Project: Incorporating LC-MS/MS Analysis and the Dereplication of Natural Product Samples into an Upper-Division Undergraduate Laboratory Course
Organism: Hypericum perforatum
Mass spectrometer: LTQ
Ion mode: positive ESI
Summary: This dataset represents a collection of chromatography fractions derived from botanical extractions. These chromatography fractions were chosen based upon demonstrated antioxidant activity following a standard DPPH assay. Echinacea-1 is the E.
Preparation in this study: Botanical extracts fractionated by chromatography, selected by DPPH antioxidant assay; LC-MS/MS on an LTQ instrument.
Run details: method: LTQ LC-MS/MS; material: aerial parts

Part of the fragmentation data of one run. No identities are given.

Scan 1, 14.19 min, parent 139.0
strong (>30%): 96.8 97.8 110.9 120.9 139.0
medium (5-30%): 92.9 94.9
weak (<5%): 68.9 82.8

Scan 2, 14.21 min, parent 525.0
strong (>30%): 199.2 221.0 507.0 516.2
medium (5-30%): 243.0 309.0 472.0 480.8 504.6 525.4

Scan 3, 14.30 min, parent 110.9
strong (>30%): 68.9 83.0 90.0 92.9 110.9
medium (5-30%): 54.9
weak (<5%): 80.9

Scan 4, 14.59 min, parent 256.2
strong (>30%): 88.0 101.9 238.1
medium (5-30%): 116.0 136.9 158.1 172.0 210.1 215.0 256.2

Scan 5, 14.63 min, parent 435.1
strong (>30%): 343.1 361.0 417.3
medium (5-30%): 225.1 269.0 287.0 317.2

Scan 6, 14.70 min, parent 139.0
strong (>30%): 96.9 110.8 120.9 139.0
medium (5-30%): 68.9 79.0 93.0 94.9 97.7

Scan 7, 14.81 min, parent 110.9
strong (>30%): 68.9 82.9 89.5 90.3 92.9 110.9
medium (5-30%): 54.9 80.8 99.2
weak (<5%): 66.8

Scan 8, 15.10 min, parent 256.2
strong (>30%): 87.9 102.0 238.2
medium (5-30%): 115.9 130.0 137.0 157.9 172.0 185.9 228.2

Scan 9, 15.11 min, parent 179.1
strong (>30%): 136.9 160.9
medium (5-30%): 118.9 121.0 123.0 137.9 150.9 179.0
weak (<5%): 133.0

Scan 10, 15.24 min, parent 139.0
strong (>30%): 96.9 97.8 110.9 120.9
medium (5-30%): 80.9 82.9 92.9 94.9 139.0
weak (<5%): 68.9

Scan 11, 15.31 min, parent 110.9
strong (>30%): 68.7 82.9 89.9 92.8 110.9
weak (<5%): 90.9

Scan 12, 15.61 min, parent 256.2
strong (>30%): 87.9 102.0 238.1
medium (5-30%): 115.9 129.9 137.0 186.2 200.2 214.9 256.0

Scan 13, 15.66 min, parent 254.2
strong (>30%): 112.0 161.0 169.1 197.0
medium (5-30%): 137.1 179.0 196.2 213.0 235.9 254.2

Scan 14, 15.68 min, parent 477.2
strong (>30%): 385.1 459.2
medium (5-30%): 225.1 317.1 343.1 361.1
weak (<5%): 403.1

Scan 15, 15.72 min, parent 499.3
strong (>30%): 339.1 365.1 383.3 407.2 481.2
medium (5-30%): 381.2 382.7 384.3 425.2 499.2

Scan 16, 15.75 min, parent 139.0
strong (>30%): 96.8 97.8 110.9 120.9
medium (5-30%): 78.8 80.9 93.0 94.9 118.3 139.0

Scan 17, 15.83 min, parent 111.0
strong (>30%): 68.9 82.9 90.1 92.8 111.0
medium (5-30%): 54.8 90.9 99.2

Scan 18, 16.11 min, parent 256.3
strong (>30%): 87.9 102.0 229.2 238.1
medium (5-30%): 116.0 158.1 214.0 215.1 239.1 256.2

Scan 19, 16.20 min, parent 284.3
strong (>30%): 238.1 243.0 266.1
medium (5-30%): 88.0 102.0 158.0 200.3 228.2 247.8 284.1

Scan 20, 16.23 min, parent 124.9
strong (>30%): 96.9 106.9
medium (5-30%): 82.9 124.9

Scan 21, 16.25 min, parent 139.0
strong (>30%): 96.8 110.9 120.8
medium (5-30%): 68.9 80.8 92.9 94.9 97.9 139.0

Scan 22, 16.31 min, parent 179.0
strong (>30%): 136.9 161.0
medium (5-30%): 119.1 120.9 123.0 133.1 135.0 137.9 151.0

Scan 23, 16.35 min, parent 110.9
strong (>30%): 68.9 82.9 90.1 92.8
medium (5-30%): 66.9 99.2 110.9

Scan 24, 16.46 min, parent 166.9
strong (>30%): 106.9 108.9 121.0 123.0 124.9 125.9 139.0 149.0
medium (5-30%): 94.9 110.9

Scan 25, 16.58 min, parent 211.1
strong (>30%): 193.1
medium (5-30%): 109.0 119.0 135.1 146.9 151.0 165.0 169.0 175.1 183.0

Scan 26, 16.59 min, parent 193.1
strong (>30%): 150.9 174.9
medium (5-30%): 108.9 119.0 120.9 133.0 134.9 137.0 147.0 165.1

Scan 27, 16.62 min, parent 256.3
strong (>30%): 87.9 102.0 238.1
medium (5-30%): 116.0 130.0 144.1 186.1 212.2 214.1 256.2

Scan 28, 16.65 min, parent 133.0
strong (>30%): 104.9 133.0
medium (5-30%): 88.8 90.9 114.9
weak (<5%): 110.5 112.1

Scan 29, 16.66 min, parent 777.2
strong (>30%): 417.1 659.2 685.1 759.4
medium (5-30%): 435.1 543.3 617.9 641.3 667.3 758.7

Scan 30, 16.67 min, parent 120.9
strong (>30%): 92.9 104.9 121.0
medium (5-30%): 78.9
